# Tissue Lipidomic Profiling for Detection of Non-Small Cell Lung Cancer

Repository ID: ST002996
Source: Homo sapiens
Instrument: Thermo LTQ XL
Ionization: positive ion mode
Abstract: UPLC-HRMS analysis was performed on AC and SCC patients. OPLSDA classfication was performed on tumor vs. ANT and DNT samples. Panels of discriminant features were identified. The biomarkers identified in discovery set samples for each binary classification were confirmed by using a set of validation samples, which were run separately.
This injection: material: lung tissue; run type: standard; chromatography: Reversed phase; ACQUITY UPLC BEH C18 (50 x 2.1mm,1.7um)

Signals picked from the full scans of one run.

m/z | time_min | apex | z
764.6395 | 8.55 | 4.1e6 | -
640.6237 | 8.76 | 3.4e6 | 1
144.9822 | 8.98 | 2.9e6 | -
182.9852 | 8.98 | 9.1e5 | -
122.0814 | 9.10 | 5.8e6 | -
779.6585 | 9.35 | 5.8e5 | -
596.5976 | 9.37 | 1.6e7 | 1
144.1019 | 9.41 | 1.5e6 | -
665.5323 | 9.53 | 9.0e5 | 1
612.5924 | 9.59 | 9.1e5 | 1
624.2360 | 9.64 | 4.7e5 | 1
752.6395 | 9.74 | 7.2e5 | 1
668.6549 | 9.82 | 4.7e5 | 1
778.6551 | 9.94 | 1.1e6 | -
480.5139 | 10.25 | 1.8e6 | 1
620.5587 | 10.68 | 7.0e5 | -
103.1122 | 10.86 | 3.4e6 | -
122.0814 | 10.94 | 6.2e6 | -
758.2219 | 11.06 | 3.5e7 | 1
551.5033 | 11.49 | 5.2e5 | 1
591.4961 | 11.51 | 1.2e7 | 1
607.4698 | 11.51 | 1.9e6 | 1
1160.0025 | 11.51 | 7.3e5 | 1
792.6710 | 11.51 | 5.8e5 | 1
668.6549 | 11.57 | 1.3e6 | 1
122.0814 | 11.60 | 6.3e6 | -
318.2404 | 11.60 | 4.1e5 | -
624.6289 | 12.39 | 5.7e6 | 1
693.5636 | 12.41 | 1.2e6 | 1
520.5090 | 12.47 | 1.0e6 | 1
182.9852 | 12.64 | 4.0e5 | -
698.2547 | 12.74 | 1.7e6 | 1
750.4068 | 12.82 | 1.5e6 | 1
773.3549 | 12.82 | 5.0e5 | 1
647.4585 | 12.84 | 6.4e6 | 1
122.0814 | 13.19 | 7.4e6 | -
693.5636 | 13.27 | 1.2e6 | 1
356.3522 | 13.27 | 4.3e5 | -
508.5454 | 13.29 | 2.0e7 | 1
566.5983 | 13.29 | 1.3e6 | 1
